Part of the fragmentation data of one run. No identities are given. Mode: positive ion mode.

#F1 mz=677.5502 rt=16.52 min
++++, >50%: m/z 184.0736
+++, 15-50%: m/z 185.0770
++, 4-15%: m/z 186.0777
+, <4%: m/z 107.9908, 124.9995, 272.8228, 434.3525, 514.5193, 614.7083

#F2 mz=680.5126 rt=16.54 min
++++, >50%: m/z 184.0736
+++, 15-50%: m/z 185.0772
++, 4-15%: m/z 186.0779
+, <4%: m/z 125.0001

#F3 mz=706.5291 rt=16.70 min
++++, >50%: m/z 184.0738
+++, 15-50%: m/z 185.0774
++, 4-15%: m/z 186.0781
+, <4%: m/z 125.0001

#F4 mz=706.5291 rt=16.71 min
++++, >50%: m/z 184.0543
+++, 15-50%: m/z 185.0553
++, 4-15%: m/z 186.0406

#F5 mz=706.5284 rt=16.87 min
++++, >50%: m/z 184.0737
+++, 15-50%: m/z 185.0773
++, 4-15%: m/z 186.0780
+, <4%: m/z 125.0000

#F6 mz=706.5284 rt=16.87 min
++++, >50%: m/z 184.0774
+++, 15-50%: m/z 185.0536
++, 4-15%: m/z 186.0646

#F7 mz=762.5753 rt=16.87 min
++++, >50%: m/z 184.0736
+++, 15-50%: m/z 577.5142, 621.4886
++, 4-15%: m/z 197.9533, 285.1361, 309.7320, 316.7690, 337.2727, 392.2350, 397.1089, 643.9560

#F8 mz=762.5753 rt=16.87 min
++++, >50%: m/z 621.5569, 704.5837
+++, 15-50%: m/z 577.5732
++, 4-15%: m/z 184.0404, 575.6402, 576.6068
+, <4%: m/z 563.6795, 578.7388, 622.2437, 705.4993, 744.2947, 745.6076

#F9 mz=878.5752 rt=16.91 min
++++, >50%: m/z 184.0788, 536.5850, 818.5584, 819.6923
+++, 15-50%: m/z 283.3434, 310.9841, 337.3160, 441.4580, 589.4940, 596.2632, 625.5135, 694.7372, 695.6912, 729.7025, 788.9190, 860.7216, 870.3210
++, 4-15%: m/z 193.1334, 314.6594, 528.4568, 577.5959, 820.8358

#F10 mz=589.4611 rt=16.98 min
++++, >50%: m/z 313.3916, 531.5392
+++, 15-50%: m/z 327.3840, 339.3936
++, 4-15%: m/z 135.1280, 259.3247, 263.2806, 277.2926, 314.0194, 319.7032, 321.6996, 325.3930, 341.3808, 349.3744, 353.7874, 367.3904, 571.7178
+, <4%: m/z 145.1578, 251.2623, 265.2527, 393.4043, 532.2682

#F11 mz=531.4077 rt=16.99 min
++++, >50%: m/z 345.2368
+++, 15-50%: m/z 273.1947, 291.2057, 513.3848
++, 4-15%: m/z 111.0924, 167.1375, 345.8874
+, <4%: m/z 97.1024, 122.9388, 125.0934, 169.1643, 185.1990, 241.2119, 255.2670, 274.0037, 344.2782, 363.3116

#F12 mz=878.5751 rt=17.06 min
++++, >50%: m/z 599.6693, 818.6823, 860.7997
+++, 15-50%: m/z 232.2004, 517.1738, 601.9021, 805.5054, 819.4396, 849.6723, 861.8670
++, 4-15%: m/z 476.5149, 477.6547, 488.4043, 522.5317, 598.5914, 624.5063, 693.4181, 736.6380, 773.9861, 820.8796

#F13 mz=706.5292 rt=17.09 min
++++, >50%: m/z 184.0737
+++, 15-50%: m/z 185.0774
++, 4-15%: m/z 186.0781
+, <4%: m/z 125.0001

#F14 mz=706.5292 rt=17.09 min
++++, >50%: m/z 184.0151
+++, 15-50%: m/z 185.0108
++, 4-15%: m/z 186.0018

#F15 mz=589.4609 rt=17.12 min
++++, >50%: m/z 313.3360, 327.4041, 339.3354, 531.5401
+++, 15-50%: m/z 341.3912, 571.4742
++, 4-15%: m/z 143.0909, 165.1851, 175.7909, 247.3065, 249.2343, 251.2457, 263.2336, 277.2857, 314.3541, 319.3286, 325.3666, 335.3078, 353.2596, 530.5279, 533.6179
+, <4%: m/z 521.6837

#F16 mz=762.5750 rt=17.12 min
++++, >50%: m/z 184.0736
+++, 15-50%: m/z 621.4874
++, 4-15%: m/z 95.0852, 176.0725, 225.8180, 264.9926, 303.9423, 439.2225, 459.6636, 508.7361, 553.7900, 577.5220, 715.0847

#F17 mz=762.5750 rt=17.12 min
++++, >50%: m/z 621.5435, 704.6106
+++, 15-50%: m/z 577.5783
++, 4-15%: m/z 703.9185
+, <4%: m/z 184.0807, 575.5406, 576.7401, 744.5679

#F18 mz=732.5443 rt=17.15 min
++++, >50%: m/z 184.0263
+++, 15-50%: m/z 184.9982
++, 4-15%: m/z 185.9824
+, <4%: m/z 495.3795

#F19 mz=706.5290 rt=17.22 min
++++, >50%: m/z 184.0737
+++, 15-50%: m/z 185.0772
++, 4-15%: m/z 186.0780
+, <4%: m/z 125.0000

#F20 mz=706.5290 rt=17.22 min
++++, >50%: m/z 184.0664
+++, 15-50%: m/z 185.0719, 186.0414

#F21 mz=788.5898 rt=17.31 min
++++, >50%: m/z 603.5782, 730.6018
++, 4-15%: m/z 601.5970, 602.5871
+, <4%: m/z 604.4524, 731.3276

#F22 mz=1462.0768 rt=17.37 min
++++, >50%: m/z 730.6465, 731.6559, 732.6293
++, 4-15%: m/z 744.6301, 745.6484, 746.6899, 914.6932, 1402.9338
+, <4%: m/z 733.6611, 816.8806, 913.7949, 915.7198

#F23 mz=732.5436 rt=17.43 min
++++, >50%: m/z 184.0946
+++, 15-50%: m/z 185.0588
++, 4-15%: m/z 186.0222

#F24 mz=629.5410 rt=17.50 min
++++, >50%: m/z 341.3995, 342.3716
+++, 15-50%: m/z 343.3567
++, 4-15%: m/z 269.2695, 270.2728
+, <4%: m/z 171.1400, 203.1851, 204.1922, 271.2864, 287.2831, 288.2852, 339.3378, 340.3950, 344.2998, 395.3674, 396.3810

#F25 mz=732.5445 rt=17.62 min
++++, >50%: m/z 184.0622
+++, 15-50%: m/z 185.0314
++, 4-15%: m/z 186.0177
+, <4%: m/z 477.4253

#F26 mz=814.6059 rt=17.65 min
++++, >50%: m/z 629.6238, 756.6359
+++, 15-50%: m/z 628.6645
++, 4-15%: m/z 627.5880
+, <4%: m/z 630.3126, 631.2849, 755.5375

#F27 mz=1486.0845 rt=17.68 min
++++, >50%: m/z 730.6197, 756.6222
+++, 15-50%: m/z 744.6269
++, 4-15%: m/z 757.3658, 770.6710, 913.6946, 939.7283, 1427.1707
+, <4%: m/z 731.5696, 755.7095, 815.6719, 880.6000

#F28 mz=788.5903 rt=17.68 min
++++, >50%: m/z 603.5990
+++, 15-50%: m/z 647.5615, 730.6487
+, <4%: m/z 604.3192

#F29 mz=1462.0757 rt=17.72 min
++++, >50%: m/z 730.6003, 731.6211, 732.5956
++, 4-15%: m/z 744.5854, 745.6442, 746.6549, 914.7031, 915.7166, 1403.1178
+, <4%: m/z 816.6592, 913.6746, 1402.2040

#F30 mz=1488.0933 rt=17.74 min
++++, >50%: m/z 730.6425, 731.6488, 756.6691, 757.6638, 758.6440
+++, 15-50%: m/z 732.6393
++, 4-15%: m/z 744.5665, 745.6171, 746.6085, 770.6855, 771.6793, 772.6810, 914.7406, 940.7271, 1429.1658
+, <4%: m/z 733.3762, 759.5167, 913.7975, 915.7090, 939.8342, 941.7446, 1428.2195

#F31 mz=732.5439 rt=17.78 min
++++, >50%: m/z 184.0593
+++, 15-50%: m/z 185.0405
++, 4-15%: m/z 186.0163

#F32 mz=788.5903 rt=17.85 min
++++, >50%: m/z 603.6073, 647.5884
+++, 15-50%: m/z 730.6161
+, <4%: m/z 604.6270, 648.5861

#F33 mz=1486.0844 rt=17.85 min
++++, >50%: m/z 730.5992, 756.6223
+++, 15-50%: m/z 770.7191
++, 4-15%: m/z 744.7448, 913.7670, 1427.1801
+, <4%: m/z 718.7469, 731.2684, 755.3505, 757.5238, 768.7012, 782.7285, 815.7255, 841.7578, 939.7993

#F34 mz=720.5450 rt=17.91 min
++++, >50%: m/z 184.0736
+++, 15-50%: m/z 185.0772
++, 4-15%: m/z 186.0779
+, <4%: m/z 124.9999

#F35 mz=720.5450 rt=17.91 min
++++, >50%: m/z 184.0076
+++, 15-50%: m/z 185.0114
++, 4-15%: m/z 185.9762
+, <4%: m/z 596.5239

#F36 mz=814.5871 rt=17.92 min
++++, >50%: m/z 629.6088
+++, 15-50%: m/z 628.6684
++, 4-15%: m/z 627.6486, 630.2421, 756.6356
+, <4%: m/z 342.3433

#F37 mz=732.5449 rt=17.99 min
++++, >50%: m/z 184.0005
+++, 15-50%: m/z 185.0038
++, 4-15%: m/z 185.9924

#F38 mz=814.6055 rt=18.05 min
++++, >50%: m/z 629.6124
+++, 15-50%: m/z 628.6700, 756.6035
++, 4-15%: m/z 627.6334, 630.2878
+, <4%: m/z 673.5851, 757.2993

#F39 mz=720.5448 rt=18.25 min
++++, >50%: m/z 184.0736
+++, 15-50%: m/z 185.0772
++, 4-15%: m/z 186.0779
+, <4%: m/z 125.0000

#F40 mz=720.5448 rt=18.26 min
++++, >50%: m/z 184.0436
+++, 15-50%: m/z 185.0339
++, 4-15%: m/z 186.0229

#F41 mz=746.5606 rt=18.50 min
++++, >50%: m/z 184.0550
+++, 15-50%: m/z 185.0116
++, 4-15%: m/z 186.0295
+, <4%: m/z 622.6299, 746.5609

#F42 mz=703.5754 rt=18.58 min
++++, >50%: m/z 184.0207
+++, 15-50%: m/z 562.5725
++, 4-15%: m/z 685.6210
+, <4%: m/z 561.5923

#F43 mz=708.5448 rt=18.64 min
++++, >50%: m/z 184.0737
+++, 15-50%: m/z 185.0773
++, 4-15%: m/z 186.0780
+, <4%: m/z 125.0000

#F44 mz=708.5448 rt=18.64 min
++++, >50%: m/z 184.0821
+++, 15-50%: m/z 185.0693
++, 4-15%: m/z 186.0776

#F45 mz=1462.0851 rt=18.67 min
++++, >50%: m/z 706.6221, 756.6199
++, 4-15%: m/z 720.6675, 770.6694, 889.7611, 939.6824, 1403.1844
+, <4%: m/z 707.7913, 757.5590

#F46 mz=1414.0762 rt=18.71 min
++++, >50%: m/z 706.6527, 707.6366, 708.6526
+++, 15-50%: m/z 721.6483
++, 4-15%: m/z 720.6554, 722.6808, 890.6895, 891.7029, 1355.2444
+, <4%: m/z 705.7730, 889.7079, 1354.3763

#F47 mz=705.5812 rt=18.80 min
++++, >50%: m/z 184.0450
+++, 15-50%: m/z 185.0072, 687.5948
++, 4-15%: m/z 186.0485

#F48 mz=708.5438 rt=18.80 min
++++, >50%: m/z 184.0737
+++, 15-50%: m/z 185.0772
++, 4-15%: m/z 186.0780
+, <4%: m/z 125.0000

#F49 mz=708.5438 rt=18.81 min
++++, >50%: m/z 184.0251
+++, 15-50%: m/z 184.9772, 185.9995

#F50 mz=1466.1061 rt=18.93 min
++++, >50%: m/z 732.6656, 733.6599, 734.6312
+++, 15-50%: m/z 747.6520
++, 4-15%: m/z 746.6819, 748.6764, 916.7250, 1407.2728
+, <4%: m/z 735.3921, 915.5839, 917.7520, 1406.6412

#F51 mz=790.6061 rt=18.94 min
++++, >50%: m/z 732.5981
+++, 15-50%: m/z 605.6182, 649.5475
+, <4%: m/z 604.7751, 650.3174, 733.5478

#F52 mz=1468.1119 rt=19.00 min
++++, >50%: m/z 184.0737
+++, 15-50%: m/z 185.0773
++, 4-15%: m/z 125.0000, 186.0782
+, <4%: m/z 98.9842, 104.1068, 127.0050, 198.0893, 733.5538, 734.5637

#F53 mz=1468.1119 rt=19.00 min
++++, >50%: m/z 733.6635, 734.6681, 735.6403
+++, 15-50%: m/z 732.6941, 736.6459
++, 4-15%: m/z 747.7471, 748.8121, 749.7529, 916.7776, 917.6448, 918.7517, 1409.1501
+, <4%: m/z 737.3959, 746.7080, 750.7848, 751.4584, 819.5248, 859.7667, 915.5944, 919.8478, 1408.0659

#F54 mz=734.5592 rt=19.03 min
++++, >50%: m/z 184.0307
+++, 15-50%: m/z 185.0101
++, 4-15%: m/z 186.0082

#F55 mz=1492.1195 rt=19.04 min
++++, >50%: m/z 732.7106, 733.6851, 758.6775, 759.6727, 760.6432
+++, 15-50%: m/z 734.6768
++, 4-15%: m/z 746.6887, 747.6849, 748.7135, 772.7147, 773.7059, 774.7010, 916.7384, 917.7223, 942.8276, 943.8203, 1433.2949
+, <4%: m/z 731.9661, 761.5262, 915.6953, 941.9464, 1432.4719

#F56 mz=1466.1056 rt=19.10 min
++++, >50%: m/z 732.6327, 733.6383, 734.6371
++, 4-15%: m/z 746.6403, 747.6326, 748.6190, 916.6958, 917.7551, 1407.3073
+, <4%: m/z 818.7572, 857.7255, 915.7700

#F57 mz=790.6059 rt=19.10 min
++++, >50%: m/z 649.5991, 732.6703
+++, 15-50%: m/z 605.6489
++, 4-15%: m/z 604.7052, 731.9218
+, <4%: m/z 184.0203, 591.6948, 603.6540, 650.6426, 733.6478

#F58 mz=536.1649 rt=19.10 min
++++, >50%: m/z 149.0452, 281.0519, 299.0623
+++, 15-50%: m/z 344.9771, 415.0378
++, 4-15%: m/z 147.0660, 167.0558, 221.0848, 223.0643, 225.0434, 239.0958, 326.9667, 341.0189, 359.0296
+, <4%: m/z 207.0324, 264.2698, 283.0312, 355.0709, 399.0021, 503.1063

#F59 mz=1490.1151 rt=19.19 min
++++, >50%: m/z 732.6122, 758.6068
++, 4-15%: m/z 746.6433, 772.6155, 915.6539, 941.7528, 1431.2867
+, <4%: m/z 759.4582, 817.5714, 843.8140, 882.6813

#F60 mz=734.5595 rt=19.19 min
++++, >50%: m/z 184.0649
+++, 15-50%: m/z 185.0440
++, 4-15%: m/z 186.0636
+, <4%: m/z 496.4756

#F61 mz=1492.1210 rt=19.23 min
++++, >50%: m/z 732.6595, 733.6265, 758.6733, 759.6322, 760.6373
+++, 15-50%: m/z 734.6243, 747.6793, 773.7040
++, 4-15%: m/z 746.6229, 748.7214, 772.5958, 774.7285, 916.7413, 942.7975, 1433.3218
+, <4%: m/z 735.7590, 844.8306, 915.7205, 917.7529, 941.9629, 943.7731, 1432.6317

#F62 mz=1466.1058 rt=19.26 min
++++, >50%: m/z 732.6243, 733.6639, 734.6375
++, 4-15%: m/z 746.6609, 747.6803, 748.6859, 916.7228, 917.6747, 1407.2460
+, <4%: m/z 735.6127, 818.7592, 819.8130, 915.6832, 1406.2498

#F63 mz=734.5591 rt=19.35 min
++++, >50%: m/z 184.0935
+++, 15-50%: m/z 185.0999
++, 4-15%: m/z 186.0926

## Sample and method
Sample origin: Homo sapiens
MS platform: LTQ Orbitrap Velos
Run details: dose: 30 uM; method: positive ion mode lipidomics, LC-MS/MS; time: 72 h; strain: Huh7 cell line; material: cultured cells (lipid extract)
Dataset: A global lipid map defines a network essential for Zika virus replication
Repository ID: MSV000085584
